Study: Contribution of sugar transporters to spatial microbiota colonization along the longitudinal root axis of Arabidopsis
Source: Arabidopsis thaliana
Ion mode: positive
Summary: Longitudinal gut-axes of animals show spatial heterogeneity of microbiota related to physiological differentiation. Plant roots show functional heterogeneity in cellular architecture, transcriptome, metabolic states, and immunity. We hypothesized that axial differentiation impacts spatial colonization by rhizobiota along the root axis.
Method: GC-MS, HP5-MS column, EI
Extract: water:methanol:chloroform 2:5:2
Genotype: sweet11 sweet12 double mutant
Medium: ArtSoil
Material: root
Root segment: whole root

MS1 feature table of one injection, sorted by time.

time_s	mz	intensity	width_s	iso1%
416	101.0	3.4e3	2	-
416	121.0	3.2e3	2	-
416	65.0	2.1e3	2	-
417	115.0	3.1e3	4	-
418	100.0	2.5e3	5	-
418	251.1	1.1e4	2	-
418	113.1	7.8e3	2	-
418	182.0	2.4e3	2	-
419	146.1	2.4e3	1	-
419	109.0	4.6e3	2	-
419	185.0	2.7e3	3	-
419	142.1	1.9e4	2	-
419	211.1	1.8e4	2	-
419	171.0	9.0e3	2	10
419	210.0	8.4e3	2	-
419	68.0	7.6e3	2	-
419	212.1	5.9e3	2	23
419	143.0	5.2e3	2	-
419	156.0	3.9e3	2	-
419	114.0	3.7e3	2	-
419	82.0	3.7e3	2	-
419	252.0	2.9e3	2	-
419	71.0	2.8e3	3	-
419	99.0	2.5e3	2	-
419	112.0	2.5e3	2	-
419	220.1	3.9e3	2	-
419	195.0	2.5e3	2	-
419	102.0	2.4e3	3	-
419	120.0	2.3e3	2	-
420	190.0	3.0e3	2	-
420	173.0	4.2e3	1	15
421	145.0	3.4e3	2	-
422	125.0	5.3e3	2	-
422	169.0	4.0e3	2	-
422	95.0	2.1e3	2	-
422	205.0	2.7e3	2	-
422	225.0	4.7e3	1	-
422	221.0	2.8e3	2	-
424	150.0	7.6e3	2	-
424	136.0	2.9e3	2	-
424	122.0	2.5e3	2	-
427	175.0	1.8e4	1	-
427	116.0	1.8e4	2	-
427	144.0	1.5e4	2	-
427	61.0	1.4e4	2	8
427	71.1	1.4e4	2	-
427	176.0	1.1e4	1	-
427	158.0	1.1e4	2	-
427	188.0	1.1e4	1	-
427	85.0	7.6e3	2	-
427	99.0	6.5e3	2	-
427	189.0	6.3e3	1	-
427	114.0	5.7e3	2	-
427	113.0	5.3e3	2	-
427	151.0	5.3e3	2	-
427	143.0	5.1e3	4	-
427	129.0	3.7e3	2	-
428	177.0	4.8e3	2	-
429	339.0	2.8e3	1	29
429	81.0	7.0e3	2	-
429	111.0	5.1e3	2	-
429	250.9	2.4e3	2	20
429	249.0	2.1e3	1	-
429	231.1	3.1e3	1	24
429	216.0	2.8e3	1	-
430	112.0	2.8e3	2	-
430	113.0	8.7e3	2	-
430	84.1	3.5e3	2	-
430	98.0	3.1e3	2	-
430	142.1	1.9e4	2	-
432	71.0	1.2e4	1	-
432	129.0	3.5e3	1	-
432	116.0	3.4e3	1	-
432	160.0	2.1e3	1	-
432	101.0	4.8e3	2	-
432	173.0	2.7e3	1	-
433	111.0	3.1e3	2	-
435	137.0	3.8e3	2	-
436	188.1	1.1e4	1	19
436	146.0	9.1e3	2	-
436	103.0	6.8e3	2	-
436	170.1	6.5e3	1	-
436	171.0	4.5e3	1	-
436	70.0	3.7e3	2	-
436	129.0	3.2e3	2	-
436	142.0	2.3e3	1	-
436	165.0	2.7e3	2	21
437	167.0	2.7e3	2	17
437	152.0	6.6e3	2	16
437	355.1	6.8e3	1	34
437	267.0	5.6e3	1	28
440	191.0	2.8e3	2	-
442	201.1	2.1e3	2	-
443	132.0	3.6e3	2	-
443	129.0	2.9e3	3	-
443	187.1	1.7e4	1	14
443	117.0	8.5e3	2	-
444	128.1	1.6e4	2	-
445	266.9	4.4e3	1	20
445	355.0	4.2e3	1	-
446	159.0	2.2e3	1	-
446	115.0	2.5e3	2	-
446	188.1	1.1e4	1	-
446	216.1	1.1e4	2	25
446	114.0	5.3e3	2	-
446	189.0	2.8e3	1	-
446	231.1	2.2e3	2	25
447	102.0	2.5e3	2	-
447	146.1	4.0e3	1	-
447	179.0	3.6e3	3	-
448	195.1	1.3e4	1	19
448	82.5	7.9e3	1	-
448	178.0	7.8e3	1	-
448	117.0	4.8e3	2	-
448	105.0	3.7e3	2	-
448	150.0	3.5e3	2	-
448	104.0	3.3e3	2	-
448	61.0	2.3e3	2	-
448	106.0	1.4e4	2	-
448	136.0	3.2e3	2	-
450	172.0	4.0e3	2	-
450	89.0	3.5e3	1	-
451	103.0	6.9e3	3	-
451	189.0	3.4e3	2	-
451	146.1	1.0e4	1	-
451	74.1	1.0e4	2	-
451	188.1	6.5e3	1	-
451	170.0	4.4e3	2	-
451	193.0	2.7e3	1	-
451	353.1	2.2e3	1	26
451	171.0	2.1e3	1	-
451	265.0	1.6e4	2	27
451	249.0	1.0e4	1	26
451	191.0	5.0e3	2	24
451	251.0	3.9e3	1	24
451	204.9	2.8e3	1	25
451	142.1	2.3e3	2	-
451	187.1	5.7e3	1	-
453	355.0	2.8e3	2	29
453	97.1	4.2e3	2	-
453	68.1	3.0e3	1	-
453	109.1	2.6e3	2	-
453	135.0	8.7e3	1	-
453	98.0	5.4e3	2	-
453	136.9	3.1e3	1	15
453	113.0	2.2e3	2	-
454	133.0	1.6e4	1	-
454	256.0	1.4e4	1	18
454	211.0	1.3e4	1	15
454	195.0	7.6e3	1	22
454	89.0	4.4e3	2	-
454	119.0	2.7e3	2	-
454	120.9	2.2e3	1	-
455	166.0	2.5e3	2	-
456	151.0	3.6e3	2	-
460	72.1	1.0e4	2	-
460	105.0	4.2e3	2	-
460	103.0	1.8e4	2	-
460	86.0	1.2e4	2	-
460	146.1	1.1e4	2	-
460	218.1	1.1e4	1	23
460	191.1	1.0e4	2	19
460	119.1	1.0e4	2	14
460	104.0	9.0e3	1	-
460	100.0	7.3e3	1	-
460	117.0	6.6e3	2	-
460	80.6	6.2e3	1	-
460	101.1	5.6e3	2	-
460	116.0	5.4e3	2	-
460	99.0	5.1e3	2	-
460	171.0	5.0e3	2	-
460	162.0	3.4e3	2	-
460	115.0	3.2e3	2	-
460	88.0	3.1e3	2	-
460	61.0	2.9e3	2	-
460	204.0	2.6e3	2	-
460	189.0	2.6e3	2	-
460	87.0	2.3e3	2	-
461	253.0	1.5e4	1	21
461	225.0	5.6e3	1	22
461	237.0	4.5e3	1	20
461	227.0	4.0e3	2	22
463	172.0	3.2e3	1	-
463	231.1	2.6e3	1	26
463	217.0	2.1e3	2	-
463	188.1	6.0e3	1	-
463	216.0	5.3e3	2	-
464	71.1	5.6e3	2	-
464	85.1	3.9e3	1	-
464	146.1	2.5e3	2	-
466	89.0	2.2e3	2	-
468	82.0	2.2e3	2	-
468	112.1	9.6e3	2	13
468	181.0	7.2e3	2	10
468	70.0	4.5e3	3	-
469	126.0	1.1e4	3	-
469	139.0	8.0e3	2	-
469	140.0	3.3e3	2	-
469	143.0	2.8e3	2	-
472	131.0	1.1e4	2	-
472	89.0	2.2e3	2	-
472	216.1	2.2e3	1	-
475	63.0	3.1e3	2	-
475	95.0	2.5e3	4	-
475	72.1	9.2e3	2	-
475	88.0	2.4e3	2	-
475	86.0	2.4e3	2	-
475	285.1	1.0e4	1	18
475	91.0	5.2e3	2	-
475	116.0	4.5e3	2	-
475	108.0	4.1e3	2	-
475	198.0	2.3e3	1	-
476	118.0	5.7e3	2	-
476	143.0	3.4e3	2	-
476	132.0	6.2e3	2	-
476	83.1	3.5e3	1	-
476	215.1	9.3e3	1	21
478	265.0	4.2e3	1	28
478	248.9	2.8e3	1	28
478	191.0	2.5e3	2	-
478	117.0	1.2e4	2	-
478	369.1	1.2e4	1	37
479	156.0	1.1e4	2	16
480	100.1	1.6e4	1	-
480	133.0	6.4e3	2	-
480	246.1	6.3e3	1	-
480	128.0	5.8e3	2	-
480	86.0	2.6e3	2	-
480	103.0	5.2e3	2	-
480	142.1	3.3e3	1	-
480	129.0	3.2e3	2	-
480	101.0	3.2e3	2	-
482	170.0	2.7e3	2	-
482	169.0	1.1e4	2	-
482	193.0	6.3e3	2	13
482	87.0	2.3e3	2	-
483	105.0	2.1e3	2	-
485	169.0	9.7e3	1	15
485	227.1	5.6e3	2	25
486	217.0	2.6e3	2	-
486	210.9	2.6e3	2	-
488	100.0	2.2e3	2	-
489	180.0	3.7e3	1	-
489	379.1	2.6e3	1	24
490	249.0	7.2e3	1	-
490	207.0	1.7e4	2	22
490	265.0	1.2e4	1	28
490	117.0	3.6e3	3	-
490	251.0	2.6e3	1	27
490	249.9	2.2e3	1	-
491	135.0	3.5e3	3	-
491	146.1	1.1e4	1	-
491	66.0	8.8e3	2	-
491	87.0	5.2e3	2	-
491	133.0	4.3e3	3	-
491	64.0	2.3e3	2	-
491	114.0	2.2e3	2	-
491	115.0	2.1e3	2	-
491	99.0	1.4e4	2	-
491	74.0	7.9e3	3	-
491	186.0	4.5e3	2	-
491	132.0	4.2e3	2	-
491	204.0	3.1e3	2	-
491	155.0	2.5e3	2	-
491	174.1	8.8e3	2	-
491	100.0	6.2e3	2	-
491	86.0	2.3e3	2	-
491	71.0	2.2e3	2	-
492	96.0	2.4e3	2	-
492	85.0	2.2e3	2	-
493	209.0	2.5e3	2	-
494	221.0	2.1e3	1	24
495	144.0	3.0e3	2	-
495	248.0	5.1e3	2	24
496	90.0	2.3e3	2	-
496	103.0	1.1e4	2	-
496	152.0	2.8e3	2	19
496	61.0	2.6e3	2	-
497	101.0	7.6e3	2	-
497	66.0	7.5e3	2	-
497	191.0	5.3e3	2	24
497	88.0	3.8e3	2	-
497	115.0	3.2e3	2	-
497	145.0	2.5e3	2	-
497	100.1	6.5e3	2	-
497	89.0	4.1e3	2	-
497	205.0	2.9e3	1	18
497	95.0	2.6e3	2	-
499	98.1	2.3e3	2	-
499	194.0	4.8e3	1	-
499	231.0	2.3e3	2	21
500	228.0	2.9e3	2	-
500	336.0	1.3e4	1	22
500	241.0	6.0e3	2	-
500	227.0	3.6e3	1	-
500	211.0	3.3e3	2	21
500	242.0	2.9e3	1	-
502	117.0	4.2e3	2	-
502	144.0	2.2e3	2	-
502	217.0	3.9e3	1	25
505	190.1	6.8e3	2	-
506	80.0	2.4e3	52	-
506	115.0	3.7e3	3	-
506	113.0	3.0e3	2	-
507	100.0	7.9e3	2	-
507	144.0	4.0e3	2	-
507	158.1	3.7e3	2	-
507	114.0	3.4e3	2	-
507	159.0	2.8e3	2	-
507	234.1	2.1e3	1	19
507	133.0	4.9e3	3	-
507	103.0	4.8e3	2	-
507	146.1	3.8e3	3	-
507	219.1	3.1e3	2	23
507	71.1	4.1e3	2	-
507	85.1	5.5e3	2	-
508	129.0	6.6e3	2	-
508	145.0	3.8e3	1	-
508	66.9	2.2e3	3	-
509	228.0	6.2e3	1	25
509	98.1	3.0e3	2	-
509	70.0	3.6e3	2	-
509	125.1	2.5e3	2	-
510	211.0	2.4e3	2	23
510	171.1	4.2e3	2	17
511	103.0	5.1e3	2	-
511	82.1	2.3e3	2	-
511	186.0	6.5e3	2	20
514	158.0	3.2e3	2	-
514	133.0	1.9e4	2	-
514	130.0	1.7e4	2	-
514	262.1	1.7e4	1	29
514	131.0	1.4e4	2	-
514	114.0	8.7e3	1	-
514	172.0	7.3e3	1	-
514	117.0	6.9e3	2	-
514	188.0	5.4e3	1	-
514	115.0	3.9e3	2	-
514	119.0	3.2e3	2	-
514	116.0	3.0e3	2	-
514	135.0	3.0e3	2	-
514	132.0	3.8e3	2	-
514	128.0	2.7e3	2	-
514	189.0	2.6e3	2	-
514	144.0	2.3e3	1	-
515	259.0	2.6e3	2	-
515	180.0	3.1e3	2	-
516	201.1	2.7e3	1	24
517	102.0	8.1e3	2	-
517	232.1	7.7e3	2	-
517	100.0	4.9e3	2	-
517	260.1	3.7e3	1	-
517	142.0	2.4e3	2	-
517	233.1	2.2e3	1	-
519	173.1	6.4e3	1	-
519	156.1	5.9e3	1	-
519	128.1	4.7e3	2	-
519	97.0	2.6e3	3	-
519	155.0	2.5e3	2	-
519	84.1	5.2e3	3	-
519	99.0	3.4e3	3	-
519	204.1	1.5e4	1	-
519	220.1	4.3e3	1	-
519	293.1	3.4e3	1	-
519	203.0	1.2e4	2	-
519	129.0	1.1e4	2	-
519	219.1	8.5e3	2	-
519	373.1	7.2e3	2	38
519	101.0	7.1e3	2	-
519	217.1	5.7e3	2	-
519	359.0	2.5e3	2	25
519	87.0	1.9e4	2	-
519	107.0	1.7e4	2	12
519	71.1	1.4e4	3	-
519	85.1	1.4e4	2	-
519	104.0	1.2e4	2	-
519	297.1	1.2e4	2	-
519	70.0	8.9e3	2	-
519	113.0	7.4e3	2	-
519	143.0	3.9e3	2	-
519	92.9	2.7e3	2	-
519	295.1	2.7e3	2	-
519	83.0	2.6e3	3	-
519	86.0	2.6e3	4	-
519	281.0	2.3e3	2	-
520	61.0	1.8e4	2	10
520	178.0	1.8e4	2	-
520	239.0	1.6e4	2	26
520	145.0	1.5e4	2	-
520	116.0	1.4e4	2	-
520	180.0	1.4e4	2	-
520	120.0	1.3e4	2	-
520	89.0	1.3e4	2	-
520	175.0	1.2e4	2	-
520	176.0	9.7e3	2	-
520	126.0	8.2e3	3	-
520	161.0	7.9e3	2	-
520	91.0	7.3e3	2	-
520	102.0	7.0e3	2	-
520	106.0	5.6e3	2	-
